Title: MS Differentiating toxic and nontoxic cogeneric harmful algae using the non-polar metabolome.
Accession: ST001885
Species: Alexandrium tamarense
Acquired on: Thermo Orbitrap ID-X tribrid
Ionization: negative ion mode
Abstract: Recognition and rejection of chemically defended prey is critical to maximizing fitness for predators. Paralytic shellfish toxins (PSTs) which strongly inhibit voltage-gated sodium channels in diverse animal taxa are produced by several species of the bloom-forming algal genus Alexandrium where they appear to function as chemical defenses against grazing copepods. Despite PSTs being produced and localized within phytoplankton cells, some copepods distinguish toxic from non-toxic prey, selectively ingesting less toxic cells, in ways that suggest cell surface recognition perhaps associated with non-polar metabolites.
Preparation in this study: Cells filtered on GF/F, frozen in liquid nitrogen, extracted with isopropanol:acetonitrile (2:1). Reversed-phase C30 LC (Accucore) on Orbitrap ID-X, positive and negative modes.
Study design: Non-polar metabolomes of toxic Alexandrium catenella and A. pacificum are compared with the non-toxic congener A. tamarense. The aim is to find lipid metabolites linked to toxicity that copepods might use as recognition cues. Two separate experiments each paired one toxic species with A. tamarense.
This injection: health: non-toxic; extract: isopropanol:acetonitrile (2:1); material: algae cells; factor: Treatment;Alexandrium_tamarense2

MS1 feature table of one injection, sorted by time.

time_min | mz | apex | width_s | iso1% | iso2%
1.33 | 787.337 | 2.9e5 | 9 | 44 | -
1.33 | 353.233 | 2.6e5 | 9 | 26 | -
1.33 | 833.328 | 1.3e5 | 9 | 45 | -
1.33 | 437.023 | 1.1e5 | 14 | - | -
1.34 | 173.435 | 1.1e5 | 11 | - | -
1.34 | 415.270 | 1.1e5 | 14 | - | -
1.35 | 323.223 | 1.8e5 | 7 | - | -
1.35 | 554.333 | 1.2e5 | 9 | - | -
1.36 | 343.249 | 1.5e5 | 11 | - | -
1.37 | 311.223 | 3.2e5 | 17 | 21 | -
1.37 | 327.254 | 2.9e5 | 10 | 26 | -
1.38 | 455.302 | 1.2e5 | 29 | - | -
1.38 | 467.302 | 1.0e5 | 7 | - | -
1.38 | 510.280 | 1.0e5 | 7 | - | -
1.38 | 369.264 | 2.0e5 | 22 | 29 | -
1.38 | 537.349 | 1.1e5 | 5 | - | -
1.39 | 461.276 | 2.1e5 | 9 | - | -
1.40 | 527.254 | 5.7e5 | 9 | 28 | 16
1.40 | 833.403 | 3.4e5 | 8 | 43 | -
1.40 | 509.277 | 2.8e5 | 8 | - | -
1.40 | 817.387 | 1.2e5 | 12 | - | -
1.41 | 536.345 | 3.0e5 | 9 | - | -
1.42 | 293.213 | 5.4e5 | 7 | - | -
1.42 | 325.238 | 4.4e5 | 12 | 24 | -
1.42 | 463.271 | 3.8e5 | 11 | 23 | -
1.42 | 1127.724 | 2.8e5 | 6 | 67 | 35
1.42 | 200.859 | 1.4e5 | 12 | - | -
1.42 | 391.216 | 1.2e5 | 4 | - | -
1.42 | 593.242 | 1.0e5 | 9 | - | -
1.43 | 589.143 | 2.0e5 | 11 | 24 | -
1.43 | 572.271 | 1.7e5 | 7 | - | -
1.44 | 173.435 | 1.1e5 | 21 | - | -
1.45 | 197.808 | 2.8e5 | 3 | - | -
1.45 | 309.207 | 2.2e5 | 9 | - | -
1.46 | 645.343 | 2.7e5 | 8 | 45 | -
1.46 | 475.167 | 2.0e5 | 12 | - | -
1.46 | 821.452 | 1.4e5 | 7 | 67 | -
1.46 | 477.164 | 1.2e5 | 11 | - | -
1.46 | 315.196 | 1.1e5 | 7 | - | -
1.46 | 469.237 | 1.0e5 | 13 | - | -
1.47 | 480.269 | 2.9e5 | 13 | 14 | -
1.47 | 558.328 | 1.6e5 | 8 | 42 | -
1.47 | 477.323 | 1.4e5 | 8 | 37 | -
1.47 | 591.140 | 1.3e5 | 11 | - | -
1.48 | 321.174 | 1.7e5 | 8 | - | -
1.48 | 395.280 | 1.5e5 | 21 | - | -
1.48 | 425.291 | 1.3e5 | 37 | - | -
1.49 | 635.214 | 1.2e5 | 6 | - | -
1.50 | 574.286 | 1.7e5 | 8 | - | -
1.51 | 612.953 | 4.1e5 | 8 | - | -
1.51 | 672.277 | 3.1e5 | 7 | - | -
1.51 | 824.471 | 1.1e5 | 7 | 28 | -
1.51 | 309.174 | 4.1e5 | 8 | 19 | -
1.51 | 721.365 | 1.8e5 | 8 | 35 | 33
1.51 | 204.989 | 1.0e5 | 30 | - | -
1.52 | 580.349 | 5.9e5 | 8 | 35 | 8
1.52 | 511.292 | 2.7e5 | 8 | 35 | -
1.52 | 549.266 | 2.2e5 | 8 | - | -
1.52 | 556.349 | 1.6e5 | 8 | - | -
1.52 | 420.229 | 1.5e5 | 7 | - | -
1.53 | 823.467 | 2.2e5 | 6 | - | -
1.53 | 422.255 | 1.9e5 | 7 | - | -
1.53 | 411.275 | 1.2e5 | 26 | - | -
1.54 | 289.181 | 3.3e5 | 7 | 20 | -
1.54 | 548.273 | 2.3e5 | 7 | - | -
1.54 | 1018.632 | 1.7e5 | 6 | 68 | -
1.54 | 405.228 | 1.2e5 | 8 | - | -
1.55 | 671.349 | 2.5e5 | 8 | 40 | -
1.55 | 409.296 | 1.9e5 | 15 | 30 | -
1.55 | 275.202 | 1.2e5 | 8 | - | -
1.55 | 481.258 | 1.0e5 | 9 | - | -
1.56 | 446.313 | 2.3e5 | 7 | 31 | -
1.56 | 574.320 | 1.4e5 | 6 | - | -
1.57 | 490.243 | 1.4e5 | 6 | - | -
1.57 | 869.418 | 1.4e5 | 8 | 54 | -
1.57 | 881.418 | 1.2e5 | 6 | 58 | -
1.58 | 384.283 | 1.9e5 | 7 | - | -
1.59 | 496.306 | 1.4e5 | 7 | - | -
1.59 | 355.019 | 1.2e5 | 55 | - | -
1.59 | 463.216 | 1.1e5 | 6 | - | -
1.60 | 308.998 | 1.2e5 | 33 | - | -
1.61 | 373.010 | 1.4e5 | 78 | - | -
1.62 | 353.200 | 2.4e5 | 8 | - | -
1.62 | 655.333 | 1.1e5 | 12 | - | -
1.63 | 323.013 | 1.3e5 | 24 | - | -
1.64 | 341.212 | 4.4e5 | 11 | 25 | -
1.64 | 359.222 | 2.2e5 | 15 | 27 | -
1.64 | 295.228 | 1.2e5 | 7 | - | -
1.64 | 629.257 | 1.1e5 | 4 | - | -
1.65 | 293.213 | 1.7e5 | 9 | - | -
1.65 | 883.434 | 1.3e5 | 7 | - | -
1.66 | 427.307 | 1.3e5 | 32 | - | -
1.67 | 449.264 | 5.3e5 | 3 | 17 | -
1.67 | 192.989 | 1.1e5 | 38 | - | -
1.68 | 291.008 | 1.2e5 | 40 | - | -
1.68 | 455.014 | 1.2e5 | 35 | - | -
1.69 | 651.300 | 4.3e5 | 7 | 30 | -
1.69 | 435.312 | 3.9e5 | 4 | 24 | -
1.69 | 397.227 | 1.8e5 | 3 | - | -
1.69 | 249.150 | 1.4e5 | 6 | - | -
1.69 | 1021.502 | 1.3e5 | 21 | - | -
1.69 | 895.433 | 1.2e5 | 8 | 58 | -
1.69 | 391.001 | 1.1e5 | 50 | - | -
1.69 | 578.248 | 1.1e5 | 6 | - | -
1.69 | 618.960 | 1.1e5 | 3 | - | -
1.70 | 259.002 | 1.4e5 | 64 | - | -
1.71 | 546.345 | 4.9e5 | 6 | 38 | -
1.71 | 397.296 | 3.0e5 | 10 | - | -
1.71 | 441.323 | 2.5e5 | 19 | - | -
1.71 | 371.280 | 1.5e5 | 3 | - | -
1.71 | 381.264 | 1.4e5 | 7 | - | -
1.71 | 464.256 | 1.4e5 | 4 | - | -
1.71 | 788.975 | 1.3e5 | 4 | - | -
1.71 | 771.381 | 1.2e5 | 8 | - | -
1.72 | 365.248 | 5.9e5 | 6 | 30 | -
1.72 | 293.180 | 5.7e5 | 7 | 21 | -
1.72 | 674.352 | 5.1e5 | 8 | 38 | -
1.72 | 483.333 | 1.8e5 | 20 | - | -
1.72 | 457.318 | 1.2e5 | 12 | - | -
1.72 | 683.401 | 1.2e5 | 8 | - | -
1.72 | 736.323 | 1.2e5 | 8 | - | -
1.73 | 596.336 | 5.0e5 | 8 | 31 | 28
1.73 | 357.207 | 1.8e5 | 7 | 34 | -
1.73 | 573.283 | 1.5e5 | 8 | 53 | 38
1.73 | 1144.680 | 1.5e5 | 6 | 99 | -
1.73 | 455.338 | 1.4e5 | 11 | - | -
1.73 | 720.344 | 1.2e5 | 8 | 63 | -
1.73 | 537.308 | 1.0e5 | 7 | - | -
1.74 | 433.181 | 5.2e5 | 5 | 31 | -
1.74 | 562.253 | 2.8e5 | 7 | - | -
1.74 | 886.551 | 2.7e5 | 6 | 47 | -
1.74 | 327.254 | 2.3e5 | 6 | - | -
1.74 | 365.269 | 1.9e5 | 4 | - | -
1.75 | 439.307 | 1.6e5 | 30 | - | -
1.75 | 559.312 | 6.5e5 | 7 | 29 | -
1.75 | 381.243 | 3.5e5 | 7 | 36 | -
1.76 | 495.237 | 1.7e5 | 7 | 40 | -
1.76 | 405.017 | 1.2e5 | 75 | - | -
1.76 | 427.249 | 1.1e5 | 3 | - | -
1.77 | 577.301 | 5.5e5 | 7 | 27 | -
1.77 | 666.386 | 3.4e5 | 5 | 44 | -
1.77 | 497.349 | 1.6e5 | 23 | - | -
1.78 | 369.301 | 5.2e5 | 8 | 28 | -
1.78 | 392.247 | 5.0e5 | 6 | 24 | -
1.78 | 385.296 | 2.9e5 | 8 | 22 | -
1.78 | 250.145 | 2.0e5 | 5 | - | -
1.78 | 423.312 | 1.7e5 | 21 | - | -
1.78 | 447.221 | 1.1e5 | 5 | - | -
1.79 | 712.947 | 5.6e5 | 9 | 16 | -
1.79 | 691.349 | 5.0e5 | 11 | 55 | 13
1.79 | 339.254 | 2.6e5 | 11 | - | -
1.79 | 805.326 | 1.8e5 | 8 | 65 | -
1.80 | 577.284 | 1.7e5 | 6 | - | -
1.80 | 623.273 | 1.3e5 | 4 | - | -
1.81 | 520.350 | 5.7e5 | 6 | 26 | -
1.81 | 611.356 | 1.5e5 | 5 | 39 | -
1.81 | 311.259 | 1.3e5 | 6 | - | -
1.81 | 423.007 | 1.3e5 | 22 | - | -
1.82 | 481.258 | 1.8e5 | 7 | - | -
1.82 | 523.350 | 1.6e5 | 5 | - | -
1.82 | 860.452 | 1.4e5 | 11 | - | -
1.82 | 499.269 | 1.3e5 | 6 | - | -
1.82 | 379.285 | 1.2e5 | 7 | - | -
1.82 | 173.435 | 1.2e5 | 13 | - | -
1.82 | 675.248 | 1.2e5 | 6 | - | -
1.83 | 719.365 | 1.8e5 | 8 | 48 | -
1.83 | 170.833 | 1.8e5 | 8 | - | -
1.83 | 515.266 | 1.4e5 | 4 | - | -
1.83 | 353.215 | 1.1e5 | 4 | - | -
1.84 | 506.162 | 1.3e5 | 6 | - | -
1.84 | 656.401 | 1.1e5 | 8 | - | -
1.85 | 367.285 | 6.4e5 | 7 | 29 | -
1.85 | 507.274 | 3.4e5 | 6 | 26 | -
1.85 | 608.380 | 2.5e5 | 5 | 46 | -
1.85 | 341.269 | 2.4e5 | 8 | - | -
1.85 | 909.449 | 2.3e5 | 6 | 48 | -
1.85 | 409.238 | 1.7e5 | 4 | 31 | -
1.85 | 399.312 | 1.6e5 | 9 | - | -
1.85 | 509.349 | 1.1e5 | 16 | - | -
1.86 | 707.470 | 3.6e5 | 4 | 57 | -
1.86 | 859.449 | 2.1e5 | 18 | - | -
1.86 | 353.212 | 1.9e5 | 5 | - | -
1.86 | 449.236 | 1.1e5 | 6 | - | -
1.86 | 639.173 | 1.1e5 | 3 | - | -
1.87 | 485.283 | 3.1e5 | 6 | 29 | -
1.87 | 423.236 | 2.3e5 | 7 | 30 | -
1.87 | 861.434 | 1.9e5 | 6 | 59 | -
1.87 | 449.164 | 1.2e5 | 5 | - | -
1.87 | 725.379 | 1.2e5 | 4 | - | -
1.87 | 537.380 | 1.1e5 | 6 | - | -
1.87 | 469.318 | 1.1e5 | 11 | - | -
1.87 | 785.389 | 1.0e5 | 8 | - | -
1.87 | 671.200 | 1.0e5 | 4 | - | -
1.87 | 733.381 | 2.2e5 | 7 | - | -
1.87 | 784.994 | 1.4e5 | 4 | - | -
1.87 | 756.433 | 1.2e5 | 5 | - | -
1.88 | 297.244 | 4.0e5 | 18 | 19 | -
1.88 | 313.239 | 2.6e5 | 8 | 28 | -
1.88 | 474.344 | 1.9e5 | 5 | - | -
1.88 | 257.213 | 1.4e5 | 8 | - | -
